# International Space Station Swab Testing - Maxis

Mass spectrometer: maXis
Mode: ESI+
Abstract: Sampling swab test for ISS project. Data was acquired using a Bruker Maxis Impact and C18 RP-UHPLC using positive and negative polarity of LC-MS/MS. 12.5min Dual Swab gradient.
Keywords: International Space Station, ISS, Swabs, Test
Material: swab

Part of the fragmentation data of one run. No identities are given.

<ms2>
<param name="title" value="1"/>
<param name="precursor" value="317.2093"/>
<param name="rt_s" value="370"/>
<m_z>105.0333 106.0367 149.0589 150.0622</m_z>
<h>467 43 1000 113</h>
</ms2>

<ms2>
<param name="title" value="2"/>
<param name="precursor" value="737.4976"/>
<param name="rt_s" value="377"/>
<m_z>157.0980 337.1011 381.2039 383.2731 614.2750 674.2962 675.2965 734.3156 735.3124 735.4818 737.4977</m_z>
<h>5 6 6 7 9 22 7 27 12 5 1000</h>
</ms2>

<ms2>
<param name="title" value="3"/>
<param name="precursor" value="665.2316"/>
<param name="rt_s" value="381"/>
<m_z>337.1017 338.1044 351.1173 352.1209</m_z>
<h>555 116 1000 222</h>
</ms2>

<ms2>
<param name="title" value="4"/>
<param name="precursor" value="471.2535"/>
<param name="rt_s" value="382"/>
<m_z>109.1016 121.0643 133.1002 149.0577 163.0732 185.1348 233.0748 261.1068 262.1063 351.1273 357.1399 359.2097 369.1365 387.1487 405.1598 406.1618 407.1673 423.1699 424.1717 428.1780 446.1837 469.1815 469.2842 469.3170 471.2537</m_z>
<h>44 57 57 166 54 41 130 264 50 208 71 42 236 171 1000 134 85 853 109 82 59 274 51 59 520</h>
</ms2>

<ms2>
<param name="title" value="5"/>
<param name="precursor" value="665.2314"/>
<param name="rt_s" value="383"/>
<m_z>337.1017 338.1053 351.1172 352.1205</m_z>
<h>773 163 1000 230</h>
</ms2>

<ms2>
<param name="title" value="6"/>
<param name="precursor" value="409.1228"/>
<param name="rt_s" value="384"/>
<m_z>109.0634 119.0856 123.1165 133.1003 135.1108 147.0804 149.0596 149.0938 351.1244 369.1351 371.2142 387.1487 405.1596 407.1646 409.1241</m_z>
<h>37 33 37 35 47 34 74 34 46 38 50 50 277 40 1000</h>
</ms2>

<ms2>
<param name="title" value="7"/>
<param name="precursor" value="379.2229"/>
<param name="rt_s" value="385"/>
<m_z>105.0321 149.0565 159.1178 175.0134 176.0166 193.0225 197.0127 215.0221 245.0687 249.0840 267.0518 314.2141 377.2279</m_z>
<h>114 96 49 1000 143 95 55 87 76 101 48 45 81</h>
</ms2>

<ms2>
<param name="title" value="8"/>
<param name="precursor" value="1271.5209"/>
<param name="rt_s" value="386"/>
<m_z>337.1014 469.2685 1031.4475 1091.4590 1092.4498 1151.4852 1152.4897 1153.4722 1211.5012 1212.5039 1213.5007 1214.5104 1271.5203</m_z>
<h>9 10 7 13 7 47 31 12 165 97 36 18 1000</h>
</ms2>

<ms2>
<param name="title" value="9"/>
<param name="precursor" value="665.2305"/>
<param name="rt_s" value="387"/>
<m_z>337.1015 338.1055 351.1172 352.1202 663.4221</m_z>
<h>702 131 1000 186 841</h>
</ms2>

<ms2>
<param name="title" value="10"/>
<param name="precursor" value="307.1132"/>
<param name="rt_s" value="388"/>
<m_z>105.0338 123.0419 149.0588 151.1137 163.0743 165.0889 165.1250 166.0950 179.1055 193.1197 205.1545 260.1966 288.1948</m_z>
<h>149 43 183 45 76 1000 48 44 200 128 41 42 69</h>
</ms2>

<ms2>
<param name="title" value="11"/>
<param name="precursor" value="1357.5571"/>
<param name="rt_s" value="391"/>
<m_z>337.1001 495.2919 555.3000 1117.4694 1177.4969 1178.5002 1237.5192 1238.5236 1239.5342 1297.5348 1298.5432 1299.5479 1300.5530 1357.5571</m_z>
<h>9 6 6 7 11 11 38 21 9 120 83 38 11 1000</h>
</ms2>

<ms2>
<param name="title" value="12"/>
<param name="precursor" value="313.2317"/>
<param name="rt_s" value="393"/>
<m_z>105.0328 149.0582 150.0618 223.1083 265.1561 313.2321</m_z>
<h>468 1000 56 56 47 159</h>
</ms2>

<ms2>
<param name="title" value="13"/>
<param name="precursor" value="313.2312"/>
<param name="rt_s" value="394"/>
<m_z>105.0327 149.0581 150.0611 313.2309</m_z>
<h>465 1000 63 197</h>
</ms2>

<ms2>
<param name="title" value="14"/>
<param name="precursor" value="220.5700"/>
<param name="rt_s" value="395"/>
<m_z>77.0385 95.0489 105.0330 147.9804 160.9884 161.9895 165.9912 178.9992 184.0025 197.0099 198.0162 215.0209</m_z>
<h>185 42 1000 70 610 45 116 772 113 585 47 520</h>
</ms2>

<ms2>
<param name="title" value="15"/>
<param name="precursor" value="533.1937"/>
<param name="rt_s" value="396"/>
<m_z>105.0327 106.0361 160.9895 163.0733 164.0768 178.9998 197.0094 215.0201 359.0753 362.1223 363.1262 399.1059 503.1317 504.1345 505.1382 521.1416</m_z>
<h>963 78 72 763 101 79 78 93 58 542 70 92 1000 287 63 112</h>
</ms2>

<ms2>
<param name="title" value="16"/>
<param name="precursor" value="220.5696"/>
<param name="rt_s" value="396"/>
<m_z>77.0384 105.0320 106.0356 116.9982 147.9807 160.9901 161.9933 165.9913 178.9993 180.0015 184.0032 197.0096 202.0126 215.0193</m_z>
<h>107 1000 129 47 155 436 74 80 735 70 84 765 59 773</h>
</ms2>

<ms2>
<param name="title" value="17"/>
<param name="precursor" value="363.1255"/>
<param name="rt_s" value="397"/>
<m_z>105.0327 106.0361 160.9893 163.0735 164.0770 178.9993 197.0084 215.0206</m_z>
<h>1000 133 125 326 82 124 157 134</h>
</ms2>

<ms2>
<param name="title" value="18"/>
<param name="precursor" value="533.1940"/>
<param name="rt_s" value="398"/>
<m_z>105.0324 106.0353 163.0728 178.9993 197.0092 213.1119 215.0193 227.1246 359.0746 362.1216 363.1235 365.1291 399.1045 503.1304 504.1342 521.1361 522.1411 531.3427</m_z>
<h>1000 46 645 86 90 49 87 79 78 466 49 40 90 671 218 72 41 157</h>
</ms2>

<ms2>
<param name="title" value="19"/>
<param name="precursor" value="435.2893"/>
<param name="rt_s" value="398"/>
<m_z>89.0595 101.0953 107.0695 111.0431 145.1207 155.0682 156.0717 157.0841 163.1308 173.0786 217.1042 261.1289 317.1908</m_z>
<h>140 50 47 147 124 1000 93 171 221 173 91 65 77</h>
</ms2>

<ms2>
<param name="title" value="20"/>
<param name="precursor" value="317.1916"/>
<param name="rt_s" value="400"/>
<m_z>83.0489 105.0323 113.0578 149.0578 150.0621 155.0679</m_z>
<h>40 439 51 1000 115 462</h>
</ms2>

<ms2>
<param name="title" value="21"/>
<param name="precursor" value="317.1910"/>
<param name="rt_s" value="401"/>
<m_z>105.0324 111.0427 149.0575 150.0607 155.0679</m_z>
<h>435 43 1000 91 272</h>
</ms2>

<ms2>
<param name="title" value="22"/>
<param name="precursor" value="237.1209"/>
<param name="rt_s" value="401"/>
<m_z>95.0838 105.0322 106.0355 111.0112 113.0257 119.0015 129.0206 131.0359 145.0173 147.0296 149.0465 157.0513 160.9863 163.0263 163.0737 165.0442 167.0574 175.0616 176.0620 181.0327 193.0707 197.0069 201.0765 203.0524 207.0484 211.0829 215.0159 219.0871</m_z>
<h>66 1000 85 97 449 67 338 678 52 268 772 417 75 67 125 164 490 659 62 75 717 81 441 95 71 218 129 542</h>
</ms2>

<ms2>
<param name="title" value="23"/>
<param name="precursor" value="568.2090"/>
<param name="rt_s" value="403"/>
<m_z>105.0324 149.0575 150.0607 193.0828 199.1777 227.1721 228.1750 233.0742 295.2325 340.2543 341.2562</m_z>
<h>94 1000 95 124 189 321 44 61 61 164 45</h>
</ms2>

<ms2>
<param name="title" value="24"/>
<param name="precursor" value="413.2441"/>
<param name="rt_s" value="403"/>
<m_z>74.0594 81.0700 105.0306 109.1022 125.0956 147.1139 157.1000 159.1141 161.0937 163.0728 187.1423 221.1164 235.0586 244.1492 277.0915 345.0861 413.2440</m_z>
<h>76 53 162 157 53 62 82 55 54 123 54 54 56 86 56 74 1000</h>
</ms2>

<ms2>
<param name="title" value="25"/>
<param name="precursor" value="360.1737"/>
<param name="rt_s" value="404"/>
<m_z>105.0320 106.0353 160.9881 163.0723 164.0757 178.9979 197.0086 215.0184</m_z>
<h>1000 76 74 779 94 92 103 91</h>
</ms2>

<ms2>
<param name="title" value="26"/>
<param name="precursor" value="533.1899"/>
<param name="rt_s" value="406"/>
<m_z>105.0318 106.0351 149.0565 160.9878 163.0721 164.0755 178.9982 197.0083 215.0187 301.1028 362.1197 363.1222 381.0938 382.0965 399.1037 400.1068 503.1276 504.1308 505.1322 521.1379 522.1408</m_z>
<h>832 62 60 73 1000 119 75 96 94 222 470 64 252 55 438 94 763 240 44 224 65</h>
</ms2>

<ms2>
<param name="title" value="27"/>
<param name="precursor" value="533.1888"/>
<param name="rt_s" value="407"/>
<m_z>105.0317 106.0350 149.0565 160.9878 163.0718 164.0753 178.9978 197.0078 215.0182 301.1022 319.0419 362.1190 363.1219 381.0928 382.0959 399.1028 400.1062 503.1270 504.1293 505.1318 521.1365 522.1393</m_z>
<h>876 62 100 74 1000 111 83 100 101 237 54 469 58 241 52 449 95 836 253 49 191 57</h>
</ms2>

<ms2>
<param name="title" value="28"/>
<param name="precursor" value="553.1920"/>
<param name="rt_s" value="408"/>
<m_z>105.0316 106.0478 149.0565 150.0606 163.0714 193.0810 233.0718 333.0873 334.0895 431.1576 432.1617 553.1920</m_z>
<h>71 31 500 46 31 39 21 259 41 186 44 1000</h>
</ms2>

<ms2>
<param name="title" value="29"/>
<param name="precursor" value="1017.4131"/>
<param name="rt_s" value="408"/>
<m_z>553.2386 675.2728 676.2756 677.2749 693.2836</m_z>
<h>52 1000 377 126 63</h>
</ms2>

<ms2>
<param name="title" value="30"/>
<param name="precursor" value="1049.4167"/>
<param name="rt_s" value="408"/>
<m_z>585.2442 603.2557 707.2782 708.2811 709.2816 725.2892 726.2931</m_z>
<h>44 56 1000 457 138 259 101</h>
</ms2>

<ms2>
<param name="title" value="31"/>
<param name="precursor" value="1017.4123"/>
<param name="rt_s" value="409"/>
<m_z>553.2384 675.2714 676.2753 677.2748 693.2803</m_z>
<h>42 1000 390 130 64</h>
</ms2>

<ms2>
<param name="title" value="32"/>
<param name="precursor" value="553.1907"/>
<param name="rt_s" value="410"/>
<m_z>89.0579 105.0316 106.0499 111.1135 121.0613 133.0839 149.0560 150.0594 163.0699 177.1064 192.1319 193.0817 293.2029 333.0864 334.0865 431.1570 432.1639 553.1907</m_z>
<h>68 123 41 23 36 72 531 46 86 27 23 42 30 322 42 193 24 1000</h>
</ms2>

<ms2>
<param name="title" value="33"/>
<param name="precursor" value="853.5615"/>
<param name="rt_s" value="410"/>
<m_z>89.0574 133.0823 144.0727 163.0715 166.0846 177.1080 247.1994 365.1282 451.2194 511.2275 511.2757 850.5286 853.5615</m_z>
<h>6 13 8 7 6 8 9 15 5 8 5 6 1000</h>
</ms2>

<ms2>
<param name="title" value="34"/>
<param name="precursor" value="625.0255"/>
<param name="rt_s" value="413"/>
<m_z>133.0824 477.9749 539.9907 622.0107 622.6746 623.0125</m_z>
<h>52 44 122 1000 56 233</h>
</ms2>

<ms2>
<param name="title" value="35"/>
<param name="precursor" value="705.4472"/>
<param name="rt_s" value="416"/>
<m_z>89.0615 102.0691 121.0666 124.0828 133.0878 165.0932 177.1140 247.2088 291.2354 365.1403 366.1440 702.4218 702.9234</m_z>
<h>84 41 56 40 203 42 92 94 74 1000 190 85 64</h>
</ms2>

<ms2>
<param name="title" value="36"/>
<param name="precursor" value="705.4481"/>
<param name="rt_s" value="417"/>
<m_z>89.0621 102.0697 121.0672 124.0832 133.0887 144.0800 147.0833 155.1016 165.0940 166.0940 177.1155 221.1433 247.2102 291.2376 365.1430 366.1458 451.2378 495.2664 702.4270 702.9277 703.4307</m_z>
<h>169 49 108 67 316 41 56 41 73 41 156 42 164 125 1000 186 49 41 156 109 68</h>
</ms2>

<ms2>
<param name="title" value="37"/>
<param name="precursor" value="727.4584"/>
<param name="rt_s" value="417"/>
<m_z>87.0469 89.0622 102.0697 121.0675 124.0833 133.0887 144.0802 146.0962 147.0832 155.1025 165.0939 166.0938 175.1007 177.1154 188.1073 221.1424 247.2100 248.2145 291.2367 292.2402 407.2110 451.2401 495.2663 724.4392 724.9431 725.4443 725.9456 727.4487</m_z>
<h>11 44 13 26 16 91 18 11 11 11 17 13 7 47 7 11 44 10 36 9 13 15 11 49 37 23 8 1000</h>
</ms2>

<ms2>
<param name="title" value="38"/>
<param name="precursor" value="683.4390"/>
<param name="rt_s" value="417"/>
<m_z>87.0461 89.0624 102.0699 121.0674 124.0832 133.0888 134.0918 144.0797 146.0969 147.0834 155.1014 165.0940 166.0940 175.1000 177.1156 221.1422 247.2099 248.2125 291.2368 292.2403 365.1428 366.1478 407.2134 451.2381 495.2649 680.4126 680.9147 681.4134</m_z>
<h>114 459 173 354 222 1000 77 131 88 174 135 230 122 78 463 97 477 86 402 96 93 85 140 145 101 574 432 243</h>
</ms2>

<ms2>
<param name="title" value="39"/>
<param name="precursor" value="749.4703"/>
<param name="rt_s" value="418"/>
<m_z>87.0465 89.0622 102.0697 121.0672 124.0834 133.0884 144.0798 147.0830 149.0985 155.1021 165.0937 166.0931 175.0997 177.1152 188.1067 210.1203 221.1421 247.2103 248.2141 291.2374 292.2400 407.2101 451.2395 495.2671 746.4534 746.9559 747.4614 749.4622</m_z>
<h>11 51 18 26 18 96 18 15 9 12 15 18 9 43 13 9 10 44 9 41 9 17 18 13 48 42 21 1000</h>
</ms2>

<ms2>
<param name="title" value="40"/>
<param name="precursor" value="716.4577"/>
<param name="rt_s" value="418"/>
<m_z>85.1034 87.0466 89.0622 121.0670 131.0726 133.0887 134.0925 144.0797 147.0831 165.0938 166.0936 177.1155 188.1061 221.1431 247.2102 291.2372 407.2116 451.2386 452.2412 495.2657 539.2915 683.4227 683.9228 691.4041 691.9062 713.4232 713.9220 714.4250</m_z>
<h>115 96 546 159 101 1000 83 242 109 130 196 498 87 138 435 351 269 374 83 237 88 83 100 130 83 183 122 86</h>
</ms2>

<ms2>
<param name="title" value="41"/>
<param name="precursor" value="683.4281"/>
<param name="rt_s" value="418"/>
<m_z>87.0466 89.0622 102.0702 121.0672 124.0834 133.0886 144.0802 146.0966 147.0836 149.0988 165.0943 166.0941 177.1158 221.1426 247.2105 291.2376 292.2409 341.2726 365.1426 366.1453 407.2133 451.2386 495.2657 680.4137 680.9141 681.4172 681.9192 683.4221</m_z>
<h>11 52 14 35 15 75 15 8 13 8 18 12 37 9 45 32 8 8 10 8 13 16 11 60 36 23 8 1000</h>
</ms2>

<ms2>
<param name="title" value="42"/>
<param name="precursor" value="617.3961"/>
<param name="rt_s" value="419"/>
<m_z>85.1039 87.0462 89.0622 102.0700 121.0670 124.0832 131.0731 133.0883 144.0799 146.0974 147.0833 155.1021 165.0940 166.0939 177.1155 247.2097 248.2141 291.2369 407.2096 451.2376 476.0041 477.9977 495.2647 540.0160 558.0274 614.3723 614.8741 615.3743</m_z>
<h>117 119 485 233 455 231 87 1000 152 92 225 120 209 116 384 497 107 314 147 187 99 118 117 338 93 917 568 278</h>
</ms2>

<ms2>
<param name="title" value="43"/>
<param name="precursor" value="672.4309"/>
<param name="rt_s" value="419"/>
<m_z>85.1036 87.0457 89.0620 121.0675 133.0886 144.0799 147.0831 149.0997 165.0943 166.0931 177.1153 188.1063 221.1431 247.2096 248.2123 291.2365 292.2382 363.1831 407.2111 451.2383 495.2638 539.2944 639.3919 639.8959 647.3796 668.9008 669.4002 669.8990</m_z>
<h>124 93 565 203 1000 232 118 104 118 152 448 80 140 408 84 258 69 143 267 365 251 97 112 103 129 76 191 126</h>
</ms2>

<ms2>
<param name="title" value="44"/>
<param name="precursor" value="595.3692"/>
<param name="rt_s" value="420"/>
<m_z>71.0881 80.0570 85.1037 87.0462 89.0621 102.0699 121.0666 124.0827 133.0882 144.0791 146.0970 147.0827 149.0994 163.1142 165.0938 166.0929 177.1142 221.1416 247.2093 248.2117 291.2363 407.2096 451.2358 495.2646 592.3571 592.8576 593.3570 595.3647</m_z>
<h>7 6 9 9 42 16 41 11 73 13 6 16 8 6 19 9 31 6 36 6 20 15 13 9 61 45 24 1000</h>
</ms2>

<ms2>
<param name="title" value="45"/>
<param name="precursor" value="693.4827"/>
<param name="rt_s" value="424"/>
<m_z>89.0621 133.0870 177.1142 291.2345 337.1075 379.1556 380.1586 451.2357 661.4021 661.9014 690.4092 690.9180 691.4193 691.9095 693.4833</m_z>
<h>8 12 9 7 14 41 11 6 8 5 10 8 10 6 1000</h>
</ms2>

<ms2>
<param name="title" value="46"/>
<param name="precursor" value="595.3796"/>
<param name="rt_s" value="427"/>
<m_z>85.1045 89.0616 121.0667 133.0880 144.0785 149.0617 163.0776 177.1150 247.2076 509.2813 592.3586 593.3613 595.3882</m_z>
<h>5 26 6 30 6 6 8 13 5 8 7 8 1000</h>
</ms2>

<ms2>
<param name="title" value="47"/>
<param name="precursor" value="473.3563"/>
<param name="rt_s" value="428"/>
<m_z>85.1039 89.0631 133.0906 473.3572</m_z>
<h>6 12 10 1000</h>
</ms2>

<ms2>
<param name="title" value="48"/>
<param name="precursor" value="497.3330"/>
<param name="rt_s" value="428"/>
<m_z>71.0890 73.0326 85.1039 87.0472 89.0628 124.0843 131.0740 133.0895 177.1167 221.1427 247.2104 251.0894 277.1059 327.2101 397.1831 407.2144 415.1933 433.2045 451.2173 494.3238 494.8255 495.3312 497.3322</m_z>
<h>12 9 18 10 83 10 9 81 36 11 8 13 21 9 15 11 13 28 31 89 65 40 1000</h>
</ms2>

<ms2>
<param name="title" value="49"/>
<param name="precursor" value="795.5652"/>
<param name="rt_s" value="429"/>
<m_z>89.0621 133.0887 793.4964 793.5476 793.9989 795.5650</m_z>
<h>5 12 9 13 7 1000</h>
</ms2>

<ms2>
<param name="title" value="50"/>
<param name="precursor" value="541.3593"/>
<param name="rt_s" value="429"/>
<m_z>73.0325 85.1041 89.0630 102.0711 117.0928 121.0683 124.0860 133.0896 144.0808 166.0923 177.1170 221.1454 289.1729 333.1998 407.2178 451.2443 538.3502 538.8523 539.3645 541.3590</m_z>
<h>6 15 58 7 6 11 8 88 10 7 34 7 9 8 8 7 54 34 44 1000</h>
</ms2>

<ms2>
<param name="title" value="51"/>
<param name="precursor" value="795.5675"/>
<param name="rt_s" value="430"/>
<m_z>133.0899 793.5458 795.5674</m_z>
<h>5 5 1000</h>
</ms2>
